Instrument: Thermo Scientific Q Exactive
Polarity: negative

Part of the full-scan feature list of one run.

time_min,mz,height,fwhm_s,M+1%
15.51,254.961,3.8e4,7,-
15.52,255.233,1.7e5,66,-
15.53,180.066,4.0e4,23,-
15.54,100.985,1.4e5,32,-
15.54,130.060,4.0e4,3,-
15.55,85.999,2.2e5,12,-
15.55,115.040,2.0e5,3,-
15.55,134.973,5.3e4,29,-
15.56,162.960,1.0e5,46,-
15.57,127.897,2.3e5,73,-
15.57,76.970,1.4e5,3,-
15.59,136.892,3.9e4,5,-
15.60,157.994,5.8e4,43,-
15.60,147.022,4.5e4,6,-
15.61,256.236,4.3e4,15,-
15.62,186.103,1.1e5,49,-
15.62,283.264,8.8e4,50,-
15.63,76.970,1.6e5,4,-
15.63,144.975,8.8e4,35,-
15.63,376.906,5.1e4,38,-
15.63,400.867,4.0e4,29,-
15.65,143.991,3.1e5,58,-
15.66,334.896,4.5e4,32,-
15.66,98.975,4.2e4,5,-
15.67,228.931,7.8e4,52,-
15.68,76.970,1.6e5,3,-
15.68,155.065,7.0e4,11,-
15.69,101.981,1.4e5,38,-
15.69,188.905,6.5e4,48,-
15.73,142.074,5.0e4,7,-
15.73,99.038,4.6e4,7,-
15.74,147.023,5.6e4,7,-
15.75,76.970,1.5e5,5,-
15.75,310.935,8.7e4,44,-
15.75,77.015,4.4e4,5,-
15.81,155.065,6.5e4,8,-
15.82,77.015,4.7e4,4,-
15.82,203.869,4.2e4,56,-
15.83,294.903,5.4e4,41,-
15.84,365.051,9.3e4,59,13
